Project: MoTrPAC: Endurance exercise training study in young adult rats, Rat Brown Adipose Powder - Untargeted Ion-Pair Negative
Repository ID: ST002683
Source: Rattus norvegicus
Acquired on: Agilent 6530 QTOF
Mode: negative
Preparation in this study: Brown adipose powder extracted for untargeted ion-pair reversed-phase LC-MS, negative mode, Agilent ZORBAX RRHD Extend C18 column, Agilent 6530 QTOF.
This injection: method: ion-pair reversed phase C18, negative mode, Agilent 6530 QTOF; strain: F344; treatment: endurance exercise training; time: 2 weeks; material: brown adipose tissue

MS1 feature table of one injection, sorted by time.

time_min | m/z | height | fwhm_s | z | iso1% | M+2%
7.10 | 143.991 | 4.7e3 | 11 | - | - | -
7.10 | 311.015 | 3.5e3 | 9 | - | - | -
7.10 | 347.012 | 3.4e3 | 7 | - | - | -
7.10 | 408.983 | 3.2e3 | 9 | - | - | -
7.10 | 200.955 | 2.4e3 | 10 | - | - | -
7.11 | 398.982 | 8.6e3 | 12 | 1 | 24 | -
7.11 | 505.001 | 8.2e3 | 9 | 1 | 24 | -
7.11 | 358.947 | 7.1e3 | 11 | - | - | -
7.11 | 276.941 | 6.8e3 | 13 | - | - | -
7.11 | 115.921 | 5.1e3 | 17 | - | - | -
7.11 | 416.979 | 4.9e3 | 14 | - | - | -
7.11 | 440.961 | 4.6e3 | 11 | - | - | -
7.11 | 100.934 | 4.2e3 | 13 | - | - | -
7.11 | 598.956 | 3.8e3 | 9 | - | - | -
7.11 | 482.981 | 3.7e3 | 9 | - | - | -
7.11 | 438.988 | 3.7e3 | 10 | - | - | -
7.11 | 131.945 | 3.6e3 | 8 | - | - | -
7.11 | 318.973 | 3.5e3 | 11 | - | - | -
7.11 | 176.988 | 3.4e3 | 11 | - | - | -
7.11 | 540.967 | 3.1e3 | 9 | - | - | -
7.11 | 469.026 | 3.0e3 | 10 | - | - | -
7.11 | 520.995 | 2.9e3 | 11 | - | - | -
7.13 | 340.996 | 1.1e4 | 11 | - | - | -
7.13 | 463.011 | 7.4e3 | 9 | - | - | -
7.13 | 305.023 | 7.1e3 | 10 | - | - | -
7.13 | 316.979 | 7.0e3 | 13 | - | - | -
7.13 | 498.984 | 6.5e3 | 11 | - | - | -
7.13 | 480.985 | 6.2e3 | 11 | - | - | -
7.13 | 282.957 | 5.5e3 | 11 | - | - | -
7.13 | 580.986 | 4.6e3 | 8 | - | - | -
7.13 | 119.947 | 4.5e3 | 11 | - | - | -
7.13 | 474.967 | 4.3e3 | 11 | - | - | -
7.13 | 522.964 | 4.1e3 | 8 | - | - | -
7.13 | 587.004 | 4.0e3 | 7 | - | - | -
7.13 | 516.955 | 3.7e3 | 11 | - | - | -
7.13 | 223.020 | 3.6e3 | 10 | - | - | -
7.13 | 334.978 | 3.1e3 | 12 | - | - | -
7.13 | 556.970 | 3.0e3 | 9 | - | - | -
7.13 | 258.991 | 2.8e3 | 9 | - | - | -
7.13 | 429.008 | 2.6e3 | 9 | - | - | -
7.13 | 394.956 | 2.4e3 | 13 | - | - | -
7.15 | 243.027 | 5.2e3 | 5 | - | - | -
7.16 | 782.059 | 9.3e3 | 3 | 1 | 39 | -
7.16 | 1086.137 | 8.1e3 | 4 | - | - | -
7.16 | 178.018 | 5.2e3 | 4 | - | - | -
7.16 | 726.040 | 4.4e3 | 3 | - | - | -
7.16 | 856.094 | 4.3e3 | 3 | - | - | -
7.16 | 270.932 | 4.0e3 | 3 | - | - | -
7.16 | 906.136 | 3.7e3 | 4 | - | - | -
7.16 | 328.936 | 3.3e3 | 11 | - | - | -
7.16 | 766.084 | 2.8e3 | 3 | - | - | -
7.18 | 698.078 | 9.9e3 | 11 | 1 | 29 | -
7.18 | 576.030 | 8.8e3 | 10 | - | - | -
7.18 | 892.120 | 7.1e3 | 7 | 1 | 32 | -
7.18 | 774.095 | 5.2e3 | 4 | - | - | -
7.18 | 922.130 | 4.5e3 | 11 | - | - | -
7.18 | 969.185 | 3.5e3 | 10 | - | - | -
7.18 | 655.996 | 2.7e3 | 11 | 1 | 40 | -
7.20 | 960.592 | 3.0e3 | 8 | - | - | -
7.21 | 356.059 | 6.3e3 | 9 | 1 | 25 | -
7.21 | 99.117 | 4.0e3 | 5 | - | - | -
7.21 | 60.267 | 3.2e3 | 5 | - | - | -
7.21 | 60.319 | 2.8e3 | 5 | - | - | -
7.21 | 60.214 | 2.7e3 | 4 | - | - | -
7.21 | 99.310 | 2.6e3 | 4 | - | - | -
7.21 | 69.229 | 2.4e3 | 5 | - | - | -
7.21 | 963.152 | 2.4e3 | 9 | 1 | 49 | -
7.23 | 408.012 | 4.7e3 | 8 | - | - | -
7.23 | 69.270 | 2.6e3 | 4 | - | - | -
7.25 | 943.620 | 2.6e3 | 8 | 1 | 43 | -
7.26 | 1012.631 | 1.0e4 | 10 | 2 | 70 | -
7.26 | 835.118 | 6.5e3 | 10 | - | - | -
7.26 | 700.075 | 4.9e3 | 7 | - | - | -
7.26 | 620.052 | 2.9e3 | 9 | 2 | 38 | -
7.26 | 196.028 | 2.8e3 | 6 | - | - | -
7.26 | 951.607 | 2.5e3 | 8 | 2 | 89 | -
7.28 | 720.052 | 1.3e4 | 5 | 1 | 25 | 30
7.28 | 782.059 | 1.1e4 | 6 | 1 | 28 | -
7.28 | 1015.638 | 1.0e4 | 5 | 2 | 74 | -
7.28 | 638.025 | 8.1e3 | 7 | 1 | 33 | -
7.28 | 673.093 | 6.5e3 | 10 | - | - | -
7.28 | 603.050 | 4.4e3 | 11 | - | - | -
7.28 | 955.114 | 4.4e3 | 5 | - | - | -
7.28 | 559.029 | 4.1e3 | 7 | - | - | -
7.28 | 418.969 | 4.0e3 | 5 | - | - | -
7.28 | 1023.622 | 3.9e3 | 5 | 2 | 77 | -
7.28 | 1064.627 | 3.7e3 | 7 | 2 | 85 | -
7.28 | 820.089 | 3.3e3 | 11 | 1 | 37 | -
7.28 | 551.045 | 3.0e3 | 9 | - | - | -
7.28 | 965.604 | 2.8e3 | 3 | - | - | -
7.28 | 856.097 | 2.6e3 | 7 | - | - | -
7.28 | 955.617 | 2.5e3 | 6 | - | - | -
7.28 | 778.041 | 2.5e3 | 11 | - | - | -
7.30 | 726.041 | 5.9e3 | 4 | - | - | -
7.30 | 802.025 | 3.9e3 | 6 | - | - | -
7.30 | 804.044 | 2.8e3 | 4 | - | - | -
7.30 | 826.105 | 2.6e3 | 5 | - | - | -
7.30 | 730.088 | 2.6e3 | 5 | - | - | -
7.30 | 800.025 | 2.5e3 | 4 | - | - | -
7.30 | 842.074 | 2.4e3 | 4 | - | - | -
